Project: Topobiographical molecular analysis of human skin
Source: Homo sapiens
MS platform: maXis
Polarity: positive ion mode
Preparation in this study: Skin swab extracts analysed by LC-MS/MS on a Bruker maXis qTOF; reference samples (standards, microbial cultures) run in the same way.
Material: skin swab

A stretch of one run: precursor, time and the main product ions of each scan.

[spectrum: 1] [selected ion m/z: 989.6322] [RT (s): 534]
133.0794 / 41
227.1971 / 90
228.2009 / 65
229.2054 / 40
239.2479 / 36
251.0385 / 38
255.2298 / 55
256.2381 / 62
283.2638 / 181
284.2640 / 40
285.1664 / 34
311.2916 / 62
507.6053 / 34
607.2132 / 36
656.3517 / 36
814.8571 / 46
915.0525 / 36
918.3511 / 46
933.9551 / 38
942.8653 / 40
984.1704 / 57
984.6499 / 62
985.5965 / 40
986.1768 / 64
987.1360 / 43
987.3946 / 41
987.9404 / 45
989.6176 / 999
END

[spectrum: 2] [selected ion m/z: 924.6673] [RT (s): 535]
109.1004 / 34
195.0909 / 21
199.1689 / 51
227.2012 / 999
228.2050 / 208
229.9210 / 30
238.9559 / 34
246.9183 / 31
247.9313 / 46
255.2347 / 35
256.2307 / 20
321.9320 / 25
433.9356 / 31
440.0122 / 20
444.3056 / 20
453.9510 / 27
545.9595 / 34
565.9687 / 30
677.9757 / 37
678.9689 / 25
729.4553 / 21
789.9977 / 30
790.9929 / 58
871.6176 / 20
919.5864 / 27
922.0094 / 322
923.0121 / 90
924.6624 / 564
END

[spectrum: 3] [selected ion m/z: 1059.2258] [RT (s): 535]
117.0925 / 92
131.0779 / 63
133.0868 / 98
177.1159 / 61
178.1158 / 77
199.0961 / 82
199.1663 / 65
227.2006 / 999
228.2036 / 105
255.2321 / 293
256.2379 / 111
283.2628 / 381
284.2716 / 67
285.2705 / 80
311.2981 / 67
353.2365 / 52
375.2008 / 63
608.3945 / 57
657.3832 / 50
812.9967 / 52
910.0496 / 59
922.7969 / 54
973.6426 / 48
993.0502 / 54
1020.1453 / 59
1056.7438 / 486
1057.6647 / 54
1059.2175 / 329
END

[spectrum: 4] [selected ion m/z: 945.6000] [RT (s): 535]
109.1045 / 70
171.1614 / 52
172.1408 / 47
177.1141 / 54
200.1662 / 52
227.2006 / 144
255.2312 / 76
283.2655 / 155
309.2881 / 52
312.2910 / 52
343.1752 / 49
363.9772 / 52
391.8148 / 49
421.1105 / 58
645.5671 / 65
748.5732 / 54
795.2486 / 52
895.5092 / 61
931.5984 / 47
939.6318 / 76
940.6400 / 58
941.9490 / 58
942.2358 / 56
943.1237 / 49
943.4976 / 49
943.9368 / 54
944.0309 / 54
945.5895 / 999
END

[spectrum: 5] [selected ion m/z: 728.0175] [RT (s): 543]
102.0676 / 103
113.0478 / 91
117.0944 / 79
117.1363 / 87
133.0892 / 107
188.1092 / 91
199.1744 / 218
227.1990 / 706
227.2429 / 103
228.2005 / 412
253.2164 / 75
255.2302 / 738
256.2319 / 119
271.2200 / 83
283.2599 / 83
311.3028 / 95
387.3180 / 63
420.1277 / 103
556.8192 / 79
672.8234 / 79
672.8699 / 115
723.2734 / 83
724.9866 / 103
725.5991 / 115
726.4630 / 107
728.0154 / 999
END

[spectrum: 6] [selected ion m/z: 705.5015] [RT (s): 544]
111.0456 / 43
123.1196 / 59
144.0795 / 45
155.0709 / 118
167.1022 / 43
175.0976 / 83
199.0960 / 114
211.2027 / 49
225.1917 / 47
227.2004 / 999
228.2041 / 262
255.2321 / 861
256.2334 / 238
300.1850 / 45
391.1934 / 45
401.2132 / 43
415.2561 / 45
587.8854 / 45
622.4305 / 45
623.0209 / 43
636.8277 / 43
638.7457 / 45
639.6354 / 47
648.7587 / 49
653.1413 / 57
685.2784 / 45
698.5038 / 45
705.4941 / 739
END

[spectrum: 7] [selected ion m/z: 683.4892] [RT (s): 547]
95.0909 / 44
109.1046 / 34
127.0352 / 34
129.0577 / 39
133.0857 / 70
148.0490 / 41
171.1304 / 36
177.1116 / 62
199.1694 / 145
211.2058 / 39
219.1203 / 70
227.1998 / 614
228.2020 / 102
254.2397 / 39
255.2323 / 574
255.2679 / 39
256.2333 / 123
256.2694 / 36
283.2657 / 102
284.2687 / 62
285.2667 / 36
377.2120 / 37
401.2614 / 47
662.4426 / 37
674.3260 / 41
680.0585 / 39
681.7601 / 60
683.4825 / 999
END

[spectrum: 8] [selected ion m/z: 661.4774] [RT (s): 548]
109.1016 / 32
133.0886 / 33
174.0871 / 18
192.9391 / 17
199.1690 / 84
227.2004 / 421
228.2031 / 84
241.2231 / 16
243.1290 / 16
255.2329 / 327
256.2350 / 100
283.2613 / 35
284.2657 / 18
285.2704 / 26
311.2963 / 17
328.9166 / 17
398.7917 / 17
622.4059 / 16
639.6607 / 19
644.9664 / 21
655.4248 / 26
658.5193 / 30
661.4691 / 999
END

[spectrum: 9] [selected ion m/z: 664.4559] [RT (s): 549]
113.0627 / 73
133.0862 / 76
155.0715 / 62
177.1010 / 59
199.1701 / 199
200.1663 / 70
227.2009 / 626
228.2056 / 149
231.2134 / 65
254.8486 / 59
255.2335 / 575
256.2306 / 230
257.2361 / 70
283.2656 / 216
284.2670 / 84
289.1597 / 62
303.1409 / 67
309.2673 / 70
311.2935 / 62
443.3128 / 59
514.3508 / 65
647.3619 / 62
653.4438 / 67
661.4669 / 999
661.7054 / 65
661.9697 / 477
662.4695 / 480
664.4483 / 749
END

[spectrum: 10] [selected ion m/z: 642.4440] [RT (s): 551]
109.1004 / 70
133.0877 / 130
155.1447 / 64
171.1432 / 76
199.1694 / 153
200.1690 / 64
227.2001 / 541
227.2310 / 73
228.2017 / 143
239.1493 / 73
243.1949 / 64
255.2312 / 420
256.2374 / 130
283.2630 / 344
284.2648 / 102
285.2585 / 64
296.2914 / 64
422.2414 / 64
429.7671 / 64
527.7744 / 67
576.5974 / 73
638.9516 / 67
639.4589 / 999
639.9592 / 843
640.4580 / 442
640.5093 / 83
640.5960 / 89
642.4368 / 531
END

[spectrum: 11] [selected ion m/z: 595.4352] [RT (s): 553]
111.0421 / 19
117.0889 / 19
141.1141 / 35
227.2008 / 696
228.0947 / 19
228.2039 / 171
237.2160 / 26
239.1583 / 20
243.1161 / 31
255.2317 / 497
256.2353 / 164
321.2008 / 22
407.7942 / 20
435.2227 / 32
513.3538 / 19
586.9202 / 34
587.0172 / 35
589.8934 / 19
595.4284 / 999
END

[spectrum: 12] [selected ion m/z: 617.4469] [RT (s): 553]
95.0519 / 77
95.0839 / 86
155.0678 / 94
192.9498 / 77
199.1678 / 408
200.1744 / 82
211.1966 / 86
227.1982 / 795
228.2054 / 139
255.2323 / 628
256.2337 / 139
283.2600 / 355
284.2665 / 126
304.9673 / 82
311.3023 / 65
406.7591 / 90
409.2489 / 98
484.8461 / 86
565.2810 / 77
612.9131 / 86
614.5245 / 118
617.4421 / 999
END

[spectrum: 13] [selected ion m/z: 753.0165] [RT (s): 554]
109.0649 / 62
133.0863 / 106
171.1387 / 81
177.1192 / 56
221.1374 / 62
227.2011 / 293
228.2042 / 150
229.2172 / 56
255.2318 / 524
256.2369 / 145
267.2627 / 54
283.2616 / 671
284.2637 / 241
285.2690 / 66
331.1801 / 54
375.2012 / 87
648.4388 / 62
739.2834 / 52
741.5500 / 54
742.0104 / 154
742.5062 / 64
743.5341 / 64
744.4987 / 73
750.5284 / 980
750.8096 / 58
750.9315 / 56
751.0320 / 999
753.0071 / 928
END

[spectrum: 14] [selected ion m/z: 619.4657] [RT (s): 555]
102.0696 / 34
109.0993 / 32
121.1049 / 31
171.1380 / 89
172.1459 / 42
212.2092 / 31
227.1998 / 701
228.2045 / 120
255.2324 / 350
256.2356 / 93
311.2960 / 67
357.1853 / 32
390.0849 / 37
394.3057 / 32
450.1702 / 35
452.9374 / 32
498.3481 / 35
573.7504 / 32
577.6525 / 32
579.3883 / 32
597.5751 / 35
611.6835 / 39
616.3660 / 61
616.8771 / 32
617.2959 / 48
617.4371 / 126
617.9429 / 149
619.4567 / 999
END

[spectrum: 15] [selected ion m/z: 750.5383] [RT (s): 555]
109.1012 / 101
133.0723 / 68
133.0875 / 70
153.0592 / 56
199.1691 / 122
211.1994 / 52
227.2017 / 380
228.2029 / 80
255.2314 / 417
256.2410 / 129
261.1327 / 56
283.2640 / 746
284.2647 / 150
311.2867 / 124
340.2275 / 66
351.2323 / 54
383.2863 / 56
578.8859 / 54
632.3997 / 59
742.0132 / 171
742.1244 / 54
742.5204 / 145
743.0227 / 66
744.4829 / 124
746.8275 / 54
746.9905 / 103
748.5734 / 56
750.5275 / 999
END

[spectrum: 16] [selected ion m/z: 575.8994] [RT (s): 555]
96.0879 / 54
97.1020 / 54
102.0656 / 64
109.1000 / 56
111.0415 / 54
133.0825 / 51
155.0728 / 86
159.1020 / 66
200.0986 / 54
227.2013 / 850
228.2046 / 122
229.2054 / 73
255.2320 / 948
256.2333 / 223
556.2468 / 51
557.3696 / 56
562.6987 / 54
564.8988 / 54
565.4008 / 54
567.3756 / 103
567.8740 / 54
573.4142 / 979
573.9182 / 906
575.8923 / 999
END

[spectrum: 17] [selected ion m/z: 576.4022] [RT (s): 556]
157.0822 / 54
216.9270 / 58
227.1999 / 840
228.2020 / 164
248.7313 / 54
253.2132 / 54
255.2317 / 999
256.2354 / 466
310.2046 / 56
436.2329 / 58
491.1752 / 56
564.8985 / 56
566.4163 / 56
567.3649 / 61
572.9744 / 80
573.4159 / 652
573.9138 / 533
574.3124 / 58
574.4179 / 278
576.3942 / 861
END

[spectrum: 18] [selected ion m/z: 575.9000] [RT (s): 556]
133.0848 / 30
199.1654 / 30
224.9977 / 25
227.1995 / 425
228.2007 / 83
255.2314 / 444
256.2332 / 131
257.2387 / 33
258.2440 / 30
314.3011 / 24
318.8904 / 26
350.2420 / 28
365.2223 / 26
386.2464 / 27
405.8497 / 25
471.3231 / 25
473.8169 / 30
476.8163 / 31
559.4400 / 26
565.9108 / 25
567.3801 / 42
567.9013 / 42
568.3876 / 28
573.4173 / 680
573.8411 / 27
573.9196 / 353
574.1027 / 33
575.8925 / 999
END

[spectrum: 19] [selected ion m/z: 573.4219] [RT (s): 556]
95.0869 / 112
111.0443 / 52
125.0641 / 65
125.8702 / 60
133.0884 / 60
172.1355 / 55
199.1745 / 60
217.1028 / 63
227.2003 / 649
228.2035 / 282
229.2045 / 78
245.1293 / 52
255.2309 / 999
256.2347 / 282
256.2722 / 63
281.9421 / 52
283.2618 / 102
377.2616 / 63
387.2473 / 71
387.3099 / 52
510.7360 / 65
539.4854 / 58
541.0103 / 65
557.3682 / 52
559.3894 / 55
567.3950 / 52
567.8786 / 68
573.4151 / 991
END

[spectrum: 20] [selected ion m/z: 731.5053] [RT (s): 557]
109.0629 / 138
115.1224 / 138
133.0857 / 227
183.1716 / 144
199.1701 / 168
211.2113 / 150
227.1992 / 838
243.1194 / 144
255.2295 / 987
256.2384 / 257
283.2621 / 730
284.2649 / 180
311.2904 / 174
331.1708 / 126
559.9716 / 132
566.0570 / 144
619.9229 / 156
635.3181 / 174
719.9824 / 233
720.0193 / 341
720.5012 / 281
720.6131 / 132
722.9793 / 221
723.9954 / 132
728.5215 / 898
728.6033 / 162
729.0165 / 999
729.5131 / 443
END

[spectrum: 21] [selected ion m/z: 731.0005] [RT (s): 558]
96.0919 / 90
131.0687 / 102
133.0896 / 98
137.0977 / 87
166.0656 / 87
177.1089 / 83
226.7908 / 87
227.2007 / 565
243.1197 / 143
255.2302 / 377
283.2644 / 630
284.2682 / 211
331.1688 / 117
367.7841 / 109
426.2137 / 90
491.8899 / 87
635.3888 / 90
643.6544 / 109
674.1191 / 98
720.0072 / 219
720.4951 / 113
721.0103 / 155
722.4814 / 106
724.9807 / 90
728.5181 / 999
729.0166 / 814
729.1337 / 90
730.9924 / 814
END

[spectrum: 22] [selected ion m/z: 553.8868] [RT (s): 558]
123.0844 / 59
137.1349 / 59
193.1933 / 68
199.1438 / 65
227.1995 / 999
228.2060 / 187
255.2315 / 647
256.2391 / 121
257.2791 / 59
283.2694 / 78
300.2540 / 59
318.7262 / 72
346.2465 / 75
360.8625 / 72
374.2329 / 65
386.8839 / 72
439.8244 / 62
468.8019 / 59
487.3236 / 75
512.7919 / 65
543.8910 / 59
545.3572 / 106
545.8597 / 112
550.6243 / 93
551.4009 / 448
551.6245 / 109
551.9016 / 411
553.8792 / 949
END

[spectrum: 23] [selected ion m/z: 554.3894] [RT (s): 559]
134.0860 / 64
161.1326 / 61
183.1688 / 53
199.1698 / 56
208.0281 / 59
227.2003 / 999
228.2030 / 304
255.2330 / 543
256.2365 / 141
283.2639 / 61
284.2643 / 51
300.2336 / 51
405.3300 / 51
483.2597 / 53
484.3661 / 56
506.7863 / 64
545.3671 / 56
545.8732 / 85
551.4002 / 107
551.6426 / 51
551.9017 / 139
552.4156 / 93
552.4648 / 51
552.5343 / 266
552.6340 / 51
552.8724 / 51
END

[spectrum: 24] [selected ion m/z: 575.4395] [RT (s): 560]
109.1046 / 57
141.1123 / 48
171.1018 / 50
171.1354 / 74
177.1063 / 48
201.0731 / 55
227.2005 / 509
228.2020 / 88
255.2329 / 433
256.2339 / 100
311.2954 / 128
313.2942 / 50
392.8096 / 50
429.2607 / 50
436.8567 / 48
533.3894 / 45
560.8477 / 55
566.9899 / 52
567.9324 / 45
572.3901 / 45
573.4119 / 183
573.9144 / 126
575.4337 / 999
END

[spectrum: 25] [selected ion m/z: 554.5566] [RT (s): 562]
102.0899 / 54
171.1434 / 59
172.1462 / 67
184.8921 / 46
190.9038 / 43
211.2115 / 85
214.1399 / 48
227.0634 / 46
227.2010 / 719
228.2055 / 171
229.2008 / 46
230.1219 / 56
255.2329 / 319
256.2324 / 117
279.2051 / 43
283.2640 / 100
291.6897 / 46
312.2966 / 48
316.2536 / 46
323.2107 / 43
385.2472 / 54
399.2367 / 46
546.3792 / 52
546.9092 / 52
552.4327 / 46
552.5335 / 390
552.8766 / 46
554.5505 / 999
END

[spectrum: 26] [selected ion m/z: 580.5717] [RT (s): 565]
95.0871 / 63
97.1081 / 38
109.1068 / 33
144.0749 / 40
151.1494 / 38
211.0008 / 43
227.2015 / 101
255.2323 / 465
256.2358 / 121
270.2587 / 33
283.2620 / 40
298.1667 / 40
308.3313 / 32
369.9304 / 32
536.8759 / 35
537.5345 / 25
538.5427 / 30
578.5519 / 95
580.5657 / 999
END

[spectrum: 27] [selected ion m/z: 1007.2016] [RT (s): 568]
133.0861 / 396
174.0844 / 85
176.0969 / 85
177.1123 / 105
201.1124 / 98
221.1377 / 95
227.2003 / 755
255.2307 / 498
256.2384 / 125
265.1674 / 139
283.2642 / 474
284.2674 / 193
310.2749 / 95
311.2931 / 762
312.2942 / 396
327.2063 / 112
330.1925 / 81
353.1839 / 81
419.2278 / 95
464.2669 / 98
822.3478 / 81
921.0937 / 102
923.6046 / 95
949.9777 / 85
1002.7064 / 102
1005.1918 / 91
1005.6946 / 98
1007.1893 / 999
END

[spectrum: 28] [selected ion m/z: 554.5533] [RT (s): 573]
95.1328 / 234
99.1268 / 234
103.1382 / 244
114.0496 / 213
179.0759 / 213
228.0276 / 202
256.2111 / 234
283.3119 / 202
319.9138 / 244
355.2519 / 202
369.9589 / 202
535.7244 / 351
552.8074 / 999
END

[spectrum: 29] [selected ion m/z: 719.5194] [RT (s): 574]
127.1661 / 618
155.1775 / 571
175.2203 / 523
178.2211 / 523
207.1438 / 523
218.9870 / 594
237.2436 / 642
334.1711 / 523
365.3931 / 476
383.6703 / 547
385.1872 / 523
447.0376 / 500
569.7027 / 500
579.7012 / 476
602.2498 / 523
663.2302 / 547
664.5709 / 999
685.0317 / 476
705.6046 / 547
714.5344 / 523
717.5999 / 523
717.6530 / 547
717.9631 / 594
718.0089 / 571
END

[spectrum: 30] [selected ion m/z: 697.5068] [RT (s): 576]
91.1191 / 589
99.1146 / 615
111.1199 / 640
122.1461 / 615
141.1514 / 538
157.1946 / 563
530.0876 / 589
535.2285 / 538
635.5668 / 563
689.9562 / 563
694.0631 / 615
694.2990 / 589
695.3002 / 538
695.5153 / 563
695.7251 / 999
END

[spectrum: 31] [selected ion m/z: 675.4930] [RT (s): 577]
658.6451 / 471
668.1263 / 811
673.1230 / 471
673.4247 / 528
673.5530 / 452
673.7698 / 999
END

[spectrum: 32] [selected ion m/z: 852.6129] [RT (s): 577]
111.1498 / 594
174.0562 / 621
223.2797 / 621
547.8156 / 594
769.2431 / 972
769.7451 / 999
774.6370 / 621
813.3071 / 594
824.0637 / 594
844.3606 / 594
844.8916 / 945
850.4107 / 837
850.7653 / 621
851.0090 / 675
END

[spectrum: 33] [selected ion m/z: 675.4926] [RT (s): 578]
111.1507 / 999
163.8475 / 657
439.3996 / 685
454.7077 / 714
477.2354 / 657
571.2223 / 714
620.0040 / 742
656.0447 / 657
673.1284 / 828
673.1967 / 856
END

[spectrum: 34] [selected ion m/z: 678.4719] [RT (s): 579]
268.7076 / 63
495.7516 / 153
496.7510 / 99
551.8597 / 165
552.8688 / 176
587.9873 / 96
607.9792 / 141
609.0574 / 66
629.0110 / 63
630.8732 / 63
664.0926 / 188
665.1005 / 165
665.1498 / 78
676.1398 / 999
676.2354 / 72
676.6428 / 990
END

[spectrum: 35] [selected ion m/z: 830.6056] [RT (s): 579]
111.1520 / 836
311.8551 / 510
459.7137 / 530
559.0134 / 591
744.1407 / 448
745.2155 / 469
747.1932 / 571
792.7847 / 530
823.3867 / 571
826.4284 / 469
827.3796 / 815
827.4401 / 530
827.7305 / 510
828.0970 / 551
828.3880 / 999
828.4589 / 510
828.6786 / 938
END

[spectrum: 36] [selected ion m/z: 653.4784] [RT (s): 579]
99.0894 / 609
131.1344 / 999
155.1473 / 829
175.1771 / 609
465.4651 / 585
582.1952 / 780
601.6782 / 975
609.3412 / 609
645.2749 / 731
645.7677 / 780
646.3852 / 707
648.7714 / 585
END

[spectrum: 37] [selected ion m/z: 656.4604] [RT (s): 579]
95.1310 / 39
144.1459 / 30
243.2497 / 26
333.3471 / 29
645.7755 / 35
648.2167 / 27
651.0500 / 33
653.7886 / 999
654.2888 / 788
654.6707 / 26
654.7905 / 502
END

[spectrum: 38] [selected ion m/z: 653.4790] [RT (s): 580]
99.0413 / 28
133.0871 / 17
155.0709 / 40
157.0847 / 17
199.1682 / 20
227.2005 / 591
228.2065 / 133
255.2321 / 202
256.2341 / 63
283.2629 / 477
284.2672 / 111
285.2656 / 40
311.2901 / 27
312.3021 / 21
331.1828 / 16
435.2265 / 17
539.2034 / 19
547.2923 / 17
647.9327 / 25
653.4726 / 999
END

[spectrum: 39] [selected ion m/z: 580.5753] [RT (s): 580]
102.0904 / 23
227.2014 / 76
255.2319 / 999
256.2338 / 150
257.2359 / 22
283.2598 / 30
326.3425 / 24
578.5527 / 23
END

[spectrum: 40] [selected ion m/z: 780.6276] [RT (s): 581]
171.1457 / 38
199.1659 / 44
227.2000 / 988
228.2051 / 142
229.2002 / 36
232.1693 / 44
255.0691 / 38
255.2322 / 940
256.2354 / 167
258.2363 / 44
283.2601 / 36
289.2356 / 28
359.2850 / 36
387.3214 / 55
431.4086 / 36
497.5139 / 42
624.4502 / 40
683.4624 / 40
746.9849 / 38
747.4741 / 42
777.5461 / 45
777.9793 / 38
778.0425 / 45
778.4745 / 44
780.6198 / 999
END

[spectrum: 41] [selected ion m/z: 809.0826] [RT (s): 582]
89.0617 / 88
112.0479 / 88
133.0845 / 209
172.1433 / 84
227.2013 / 999
228.2036 / 154
229.2251 / 81
255.2318 / 599
271.2373 / 96
283.1785 / 81
283.2638 / 757
284.2701 / 206
285.2767 / 147
311.2918 / 893
312.2986 / 378
316.6880 / 84
377.2151 / 121
438.2407 / 92
466.3379 / 107
587.4075 / 84
753.4705 / 88
800.0663 / 239
800.5408 / 107
801.5452 / 114
802.5248 / 92
805.0557 / 103
807.0030 / 88
807.0934 / 92
END

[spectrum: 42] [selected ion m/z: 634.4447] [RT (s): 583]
109.1033 / 45
199.1672 / 95
227.2013 / 806
228.2001 / 143
255.2327 / 335
256.2299 / 41
265.1995 / 41
283.2630 / 999
284.2638 / 292
285.2666 / 47
331.1719 / 43
353.1499 / 41
529.5521 / 40
622.9355 / 66
623.9285 / 41
627.3897 / 41
629.1139 / 40
630.2464 / 38
631.4577 / 977
631.8795 / 43
631.9585 / 787
632.4567 / 720
632.7794 / 40
634.4359 / 604
END

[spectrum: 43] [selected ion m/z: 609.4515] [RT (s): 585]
155.0733 / 29
177.0872 / 33
199.1677 / 37
227.2008 / 736
228.2034 / 90
255.2323 / 383
256.2349 / 41
271.2207 / 41
281.2474 / 42
283.2630 / 805
284.2689 / 145
285.2736 / 33
346.7393 / 28
547.2634 / 33
552.8588 / 29
557.3838 / 35
601.9460 / 40
603.4086 / 43
605.8578 / 28
606.5798 / 62
607.5858 / 29
609.4454 / 999
END

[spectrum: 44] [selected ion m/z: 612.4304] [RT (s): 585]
133.0853 / 68
175.0988 / 42
211.2061 / 49
227.2025 / 999
228.2039 / 133
255.2311 / 493
256.2420 / 68
283.2628 / 769
284.2682 / 170
285.2633 / 49
565.5548 / 51
600.9325 / 58
601.4372 / 73
602.4225 / 46
603.9174 / 46
604.1658 / 47
605.4273 / 42
609.4481 / 857
609.9485 / 685
610.4496 / 449
610.5182 / 55
612.4281 / 725
END

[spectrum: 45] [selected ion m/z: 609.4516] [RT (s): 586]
107.9678 / 92
184.8952 / 96
199.1721 / 123
226.2618 / 85
227.2023 / 676
228.2050 / 161
229.2201 / 85
255.2366 / 131
256.2318 / 142
271.2210 / 81
281.2617 / 96
283.2629 / 515
283.3336 / 92
284.2695 / 181
309.2798 / 73
311.2981 / 165
312.2924 / 138
376.7805 / 88
407.7760 / 85
445.8461 / 85
589.5756 / 77
600.9334 / 92
601.4232 / 123
606.5836 / 177
607.3401 / 77
607.5845 / 181
609.4485 / 999
END

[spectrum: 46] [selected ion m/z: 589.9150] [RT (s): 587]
107.9690 / 54
125.0600 / 44
183.1742 / 41
208.1000 / 56
227.2014 / 553
228.2024 / 120
255.2329 / 334
256.2326 / 58
283.2638 / 367
284.2681 / 110
349.7297 / 44
352.9233 / 41
385.7709 / 41
513.3197 / 41
524.8063 / 41
578.9324 / 73
579.9263 / 52
582.8937 / 56
586.4982 / 62
587.4347 / 541
587.9368 / 402
589.9120 / 999
END

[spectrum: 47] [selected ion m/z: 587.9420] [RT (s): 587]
102.9879 / 99
110.1059 / 99
131.0713 / 108
173.0319 / 103
183.1716 / 94
199.1722 / 103
227.2025 / 999
228.2057 / 144
255.2320 / 508
256.2347 / 342
269.8604 / 94
283.2632 / 958
284.2698 / 153
285.2657 / 135
289.2269 / 99
420.7927 / 99
545.3536 / 90
581.4066 / 162
584.5893 / 108
585.4395 / 94
586.4270 / 108
END

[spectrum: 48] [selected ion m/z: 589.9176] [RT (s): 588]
133.0846 / 146
137.0603 / 108
146.0790 / 108
177.1088 / 200
227.2016 / 491
228.2040 / 189
229.2042 / 113
255.2308 / 362
256.2319 / 184
257.2343 / 135
277.1754 / 124
283.2647 / 999
284.2722 / 146
369.2532 / 113
371.7445 / 119
412.0413 / 135
412.7964 / 135
429.7794 / 113
542.8201 / 113
578.9135 / 124
581.3763 / 157
586.5217 / 130
586.8413 / 113
587.4301 / 691
587.5317 / 113
587.8674 / 173
587.9348 / 724
588.1069 / 167
END

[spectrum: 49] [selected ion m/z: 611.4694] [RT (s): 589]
95.0830 / 93
117.0890 / 81
123.1173 / 77
167.0532 / 77
199.1683 / 85
227.2003 / 455
228.2005 / 85
228.9574 / 122
255.2313 / 475
256.2364 / 65
275.8760 / 81
283.2639 / 357
284.2643 / 231
285.2687 / 69
310.3027 / 114
311.3163 / 73
356.0703 / 89
377.2037 / 89
378.8891 / 81
458.9998 / 81
567.7421 / 93
569.6813 / 122
607.5706 / 81
607.7416 / 85
609.3453 / 110
609.6349 / 77
609.9393 / 89
611.4613 / 999
END

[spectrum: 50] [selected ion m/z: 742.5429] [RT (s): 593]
96.0919 / 124
151.0955 / 150
155.0706 / 124
177.1063 / 124
199.1073 / 118
226.9536 / 107
227.2022 / 607
228.2020 / 285
250.8904 / 113
255.2324 / 387
256.2391 / 188
283.2629 / 258
284.2713 / 124
285.2570 / 124
311.2924 / 725
312.0918 / 129
337.8376 / 113
401.2094 / 129
433.2985 / 129
509.4074 / 113
700.7180 / 113
723.1565 / 134
734.0121 / 183
736.4957 / 317
737.5018 / 258
737.5505 / 113
740.5555 / 145
742.5329 / 999
END
